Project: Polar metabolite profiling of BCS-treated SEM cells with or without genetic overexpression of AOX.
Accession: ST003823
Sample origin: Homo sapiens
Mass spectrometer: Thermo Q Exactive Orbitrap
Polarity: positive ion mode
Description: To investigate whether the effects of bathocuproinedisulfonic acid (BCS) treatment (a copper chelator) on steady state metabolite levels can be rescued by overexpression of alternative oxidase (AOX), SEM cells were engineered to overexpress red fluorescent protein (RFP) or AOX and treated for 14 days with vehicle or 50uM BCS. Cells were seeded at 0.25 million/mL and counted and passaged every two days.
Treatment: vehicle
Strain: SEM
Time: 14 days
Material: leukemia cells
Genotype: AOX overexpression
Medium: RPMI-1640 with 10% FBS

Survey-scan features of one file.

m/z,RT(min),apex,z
295.112,8.10,6.0e4,-
167.045,8.10,5.6e4,-
174.062,8.10,5.3e4,-
436.339,8.10,3.8e4,-
722.503,8.10,3.8e4,-
299.111,8.10,3.7e4,-
216.195,8.10,3.5e4,-
385.127,8.13,5.2e5,1
359.037,8.13,9.2e4,-
311.107,8.13,5.3e4,-
789.611,8.13,3.2e4,-
247.128,8.15,3.9e5,-
178.122,8.15,1.7e5,-
213.015,8.15,1.2e5,-
331.043,8.15,1.2e5,-
122.084,8.18,4.9e5,-
233.076,8.18,3.8e5,-
247.092,8.18,2.9e5,-
174.084,8.18,1.6e5,-
278.086,8.18,1.3e5,-
214.071,8.18,1.1e5,-
441.055,8.18,7.7e4,-
204.123,8.18,6.5e4,-
247.078,8.18,5.5e4,-
256.092,8.18,5.1e4,-
303.048,8.20,1.9e5,-
306.128,8.20,6.3e4,-
237.107,8.23,5.3e5,-
253.103,8.23,4.1e5,-
298.092,8.23,3.1e5,-
203.102,8.23,2.9e5,-
232.081,8.23,2.7e5,-
569.059,8.23,2.5e5,-
270.147,8.23,2.5e5,-
413.060,8.23,2.4e5,-
186.076,8.23,1.8e5,-
350.119,8.23,1.7e5,-
230.005,8.23,1.5e5,-
180.086,8.23,1.5e5,-
438.098,8.23,1.4e5,-
215.055,8.23,1.1e5,-
662.055,8.23,1.1e5,-
326.087,8.23,1.0e5,-
167.033,8.23,1.0e5,-
158.081,8.23,9.9e4,-
150.076,8.23,9.8e4,-
296.096,8.23,9.6e4,-
255.107,8.23,9.0e4,-
327.076,8.23,8.8e4,-
231.030,8.23,8.6e4,-
192.039,8.23,7.7e4,-
158.165,8.23,7.5e4,-
347.016,8.23,6.5e4,-
191.066,8.25,5.3e5,-
98.984,8.25,4.8e5,-
122.096,8.25,4.8e5,-
146.165,8.25,4.4e5,-
241.059,8.25,3.7e5,-
262.999,8.25,2.7e5,-
173.055,8.25,2.7e5,-
645.012,8.25,2.6e5,-
366.974,8.25,2.6e5,-
257.048,8.25,2.6e5,-
227.102,8.25,2.4e5,-
255.118,8.25,2.4e5,-
168.076,8.25,2.3e5,-
195.061,8.25,2.3e5,-
344.039,8.25,2.1e5,-
322.007,8.25,2.0e5,-
291.020,8.25,1.9e5,-
250.091,8.25,1.7e5,-
344.089,8.25,1.6e5,-
243.054,8.25,1.6e5,-
245.112,8.25,1.5e5,-
178.034,8.25,1.5e5,-
356.960,8.25,1.4e5,-
406.129,8.25,1.3e5,-
207.061,8.25,1.2e5,-
138.055,8.25,1.2e5,-
300.993,8.25,1.2e5,-
641.005,8.25,1.2e5,-
229.956,8.25,1.2e5,-
79.228,8.25,1.2e5,-
354.082,8.25,1.1e5,-
270.117,8.25,1.1e5,-
130.061,8.25,1.0e5,-
184.073,8.25,1.0e5,-
289.030,8.25,9.6e4,-
832.108,8.25,8.9e4,-
329.046,8.25,8.7e4,-
362.966,8.25,8.4e4,-
154.086,8.25,8.3e4,-
210.079,8.25,8.1e4,-
118.065,8.25,8.0e4,-
155.045,8.25,8.0e4,-
160.060,8.25,7.6e4,-
156.984,8.25,7.5e4,-
294.081,8.25,7.4e4,-
276.195,8.25,7.3e4,-
167.070,8.25,6.7e4,-
343.004,8.25,6.5e4,-
147.076,8.25,6.1e4,-
242.086,8.28,5.3e5,-
305.000,8.28,5.1e5,-
391.051,8.28,4.9e5,-
501.052,8.28,4.8e5,-
360.966,8.28,4.8e5,-
340.985,8.28,4.2e5,-
442.057,8.28,4.0e5,-
130.050,8.28,3.6e5,-
224.076,8.28,3.5e5,-
810.126,8.28,3.4e5,1
240.071,8.28,2.8e5,-
293.037,8.28,2.8e5,-
395.045,8.28,2.6e5,-
215.066,8.28,2.6e5,-
165.075,8.28,1.7e5,-
168.011,8.28,1.6e5,-
160.024,8.28,1.5e5,-
289.040,8.28,1.5e5,-
235.092,8.28,1.3e5,-
129.054,8.28,1.3e5,-
384.148,8.28,1.2e5,-
230.046,8.28,1.1e5,-
79.006,8.28,1.1e5,-
113.023,8.28,9.1e4,-
85.028,8.28,8.5e4,-
100.039,8.28,8.5e4,-
222.030,8.28,7.9e4,-
286.038,8.28,7.7e4,-
550.061,8.28,7.6e4,-
201.050,8.28,7.2e4,-
213.094,8.28,6.7e4,-
174.047,8.28,6.6e4,-
178.071,8.28,6.5e4,-
244.081,8.28,6.3e4,-
383.215,8.28,6.2e4,-
276.070,8.28,6.1e4,-
199.096,8.28,5.9e4,-
213.112,8.28,5.6e4,-
393.048,8.30,5.3e5,-
497.058,8.30,5.1e5,-
111.007,8.30,4.7e5,-
307.065,8.30,4.5e5,1
128.034,8.30,3.1e5,-
228.071,8.30,2.4e5,-
90.055,8.30,2.2e5,-
389.054,8.30,2.0e5,-
552.059,8.30,1.3e5,1
658.062,8.30,1.3e5,-
295.189,8.30,1.2e5,-
605.059,8.30,1.1e5,-
101.023,8.30,9.9e4,-
656.064,8.30,9.6e4,-
397.041,8.30,9.3e4,-
211.096,8.30,7.7e4,-
111.044,8.30,7.3e4,-
603.064,8.30,7.1e4,-
212.164,8.30,7.1e4,-
143.034,8.30,7.0e4,-
175.036,8.30,6.6e4,-
382.948,8.30,6.2e4,-
112.039,8.30,5.8e4,-
78.785,8.30,5.8e4,-
609.055,8.30,5.6e4,-
190.071,8.30,5.3e4,-
105.090,8.30,5.0e4,-
154.049,8.30,4.9e4,-
129.018,8.33,5.0e5,-
283.049,8.33,4.4e5,-
287.043,8.33,4.3e5,-
157.013,8.33,3.4e5,-
707.069,8.33,3.4e5,-
181.037,8.33,3.0e5,-
450.046,8.33,2.9e5,-
339.343,8.33,2.8e5,-
162.039,8.33,2.4e5,-
503.049,8.33,2.3e5,-
721.049,8.33,2.2e5,-
164.055,8.33,1.9e5,-
495.061,8.33,1.7e5,-
660.059,8.33,1.7e5,-
118.050,8.33,1.6e5,-
289.054,8.33,1.4e5,-
261.060,8.33,1.4e5,-
305.057,8.33,1.2e5,-
219.061,8.33,1.2e5,-
607.056,8.33,1.1e5,-
79.450,8.33,1.0e5,-
140.034,8.33,9.3e4,-
556.048,8.33,8.8e4,-
505.047,8.33,8.7e4,-
268.102,8.33,8.6e4,-
452.042,8.33,8.6e4,-
80.948,8.33,7.3e4,-
193.133,8.33,6.8e4,-
382.076,8.33,6.3e4,-
236.013,8.33,6.0e4,-
79.672,8.33,5.7e4,-
246.133,8.33,5.0e4,-
341.042,8.33,4.9e4,-
250.987,8.35,3.1e5,-
189.039,8.35,2.9e5,-
215.016,8.35,2.3e5,-
314.033,8.35,2.1e5,-
176.055,8.35,2.0e5,-
194.084,8.35,2.0e5,-
359.011,8.35,2.0e5,-
245.065,8.35,1.9e5,-
364.067,8.35,1.4e5,-
175.023,8.35,1.2e5,-
180.050,8.35,1.2e5,-
200.037,8.35,1.1e5,-
212.086,8.35,1.1e5,-
332.044,8.35,1.0e5,-
118.013,8.35,9.2e4,-
189.050,8.35,8.8e4,-
158.044,8.35,8.7e4,-
198.010,8.35,6.7e4,-
364.015,8.35,6.5e4,-
301.052,8.35,6.4e4,-
202.071,8.35,6.4e4,-
220.117,8.35,5.1e4,-
264.079,8.35,5.0e4,-
247.043,8.38,4.5e5,-
106.086,8.38,4.0e5,-
410.071,8.38,3.5e5,-
246.000,8.38,2.6e5,-
189.984,8.38,2.4e5,-
134.081,8.38,2.1e5,-
203.053,8.38,1.7e5,-
129.138,8.38,1.2e5,-
194.102,8.38,1.2e5,-
238.091,8.38,1.1e5,-
174.997,8.38,1.1e5,-
415.027,8.38,1.0e5,-
362.064,8.38,1.0e5,-
89.107,8.38,9.8e4,-
319.062,8.38,9.7e4,-
257.076,8.38,9.5e4,-
162.076,8.38,9.4e4,-
409.075,8.38,9.0e4,-
236.997,8.38,6.9e4,-
284.097,8.38,6.1e4,-
347.056,8.38,5.3e4,-
472.237,8.38,5.3e4,-
258.109,8.40,3.0e5,-
192.086,8.40,2.0e5,-
196.073,8.40,1.9e5,-
146.081,8.40,1.4e5,-
236.149,8.40,8.2e4,-
284.196,8.40,7.6e4,-
231.097,8.43,1.5e5,-
162.112,8.43,5.1e4,-
146.117,8.43,4.2e4,-
173.164,8.43,3.2e4,-
666.128,8.45,8.5e4,-
314.083,8.51,2.2e5,-
322.105,8.51,9.2e4,-
330.057,8.51,4.0e4,-
179.127,8.51,3.8e4,-
275.134,8.51,3.8e4,-
141.999,8.53,3.3e5,-
247.139,8.53,3.1e5,1
367.091,8.53,1.1e5,-
123.988,8.53,7.9e4,-
219.097,8.53,6.8e4,-
139.018,8.53,6.7e4,-
307.025,8.53,5.5e4,-
230.113,8.53,4.8e4,-
261.120,8.53,4.8e4,-
159.112,8.53,3.9e4,-
115.050,8.53,3.6e4,-
185.963,8.56,9.9e4,-
234.982,8.56,5.3e4,-
346.122,8.56,4.9e4,-
164.143,8.56,4.3e4,-
565.995,8.56,4.2e4,-
563.107,8.56,3.5e4,-
205.118,8.58,1.5e5,-
191.102,8.58,1.3e5,-
187.107,8.58,9.7e4,-
256.175,8.58,6.3e4,-
274.091,8.61,1.6e5,-
292.102,8.61,1.3e5,-
311.107,8.61,1.1e5,-
327.102,8.61,9.1e4,-
255.008,8.61,8.1e4,-
162.997,8.61,7.2e4,-
198.042,8.61,6.2e4,-
581.007,8.61,5.1e4,-
293.084,8.61,3.8e4,-
252.188,8.61,3.3e4,-
132.076,8.63,5.4e5,-
310.112,8.63,3.1e5,-
332.093,8.63,2.2e5,-
124.072,8.63,1.3e5,-
184.180,8.63,9.2e4,-
235.153,8.63,6.4e4,-
647.453,8.63,5.5e4,-
252.143,8.63,4.8e4,-
240.152,8.63,4.0e4,-
219.174,8.63,4.0e4,-
89.079,8.63,3.9e4,-
152.070,8.63,3.9e4,-
167.154,8.63,3.8e4,-
348.067,8.63,3.5e4,-
202.107,8.63,3.4e4,-
464.370,8.63,3.3e4,-
196.063,8.66,1.6e5,-
177.159,8.66,1.4e5,-
444.377,8.66,9.9e4,-
436.339,8.66,4.8e4,-
184.112,8.66,4.5e4,-
377.164,8.66,4.1e4,-
240.107,8.66,4.1e4,-
98.096,8.66,3.6e4,-
432.278,8.66,3.5e4,-
132.059,8.68,3.1e5,-
401.212,8.68,1.0e5,-
211.018,8.68,9.6e4,-
132.024,8.68,7.9e4,-
328.113,8.68,7.7e4,-
73.065,8.68,7.0e4,-
328.010,8.68,6.7e4,-
293.010,8.68,6.4e4,-
179.037,8.68,5.3e4,-
235.169,8.68,4.4e4,-
227.164,8.68,3.8e4,-
114.055,8.71,4.9e5,-
88.112,8.71,4.0e5,-
123.040,8.71,1.9e5,-
164.067,8.71,1.3e5,-
132.106,8.71,1.3e5,-
131.162,8.71,5.6e4,-
176.139,8.71,5.4e4,-
277.199,8.71,4.8e4,-
281.139,8.71,4.7e4,-
70.065,8.71,3.8e4,-
344.226,8.71,3.8e4,-
227.200,8.71,3.7e4,-
314.145,8.73,6.7e4,-
230.174,8.73,5.3e4,-
139.111,8.73,5.0e4,-
310.221,8.73,4.6e4,-
400.252,8.73,4.2e4,-
247.226,8.73,3.9e4,-
133.062,8.76,2.6e5,-
176.091,8.76,2.5e5,-
358.070,8.76,1.9e5,-
375.196,8.76,1.7e5,-
343.151,8.76,1.4e5,-
167.092,8.76,9.8e4,-
721.500,8.76,9.3e4,1
97.991,8.76,9.3e4,-
210.042,8.76,9.2e4,-
377.049,8.76,9.1e4,-
370.195,8.76,8.1e4,-
687.138,8.76,7.8e4,-
116.107,8.76,7.7e4,-
452.319,8.76,7.1e4,-
366.131,8.76,7.0e4,-
228.232,8.76,6.4e4,-
317.180,8.76,6.4e4,-
372.115,8.76,6.0e4,-
457.302,8.76,5.8e4,-
198.185,8.76,5.7e4,-
262.033,8.76,4.9e4,-
125.096,8.76,4.2e4,-
371.039,8.78,2.7e5,-
111.055,8.78,9.1e4,-
212.212,8.78,5.1e4,-
294.226,8.78,5.0e4,-
445.976,8.78,3.9e4,-
133.073,8.81,2.2e5,-
190.199,8.81,1.1e5,-
138.091,8.81,8.4e4,-
461.357,8.81,7.7e4,-
79.021,8.81,6.2e4,-
174.148,8.81,6.1e4,-
178.159,8.81,5.6e4,-
71.085,8.81,4.8e4,-
71.085,8.81,3.5e4,-
126.127,8.81,3.5e4,-
251.123,8.83,3.6e5,-
135.095,8.83,1.8e5,-
290.134,8.83,1.3e5,-
758.211,8.83,9.2e4,-
463.143,8.83,8.7e4,-
120.044,8.83,8.6e4,-
330.007,8.83,8.4e4,-
158.165,8.83,8.0e4,-
200.128,8.83,6.8e4,-
279.179,8.83,6.2e4,-
332.146,8.83,6.1e4,-
229.118,8.83,5.6e4,-
403.303,8.83,5.5e4,-
96.044,8.83,5.4e4,-
245.193,8.83,4.9e4,-
116.143,8.83,4.7e4,-
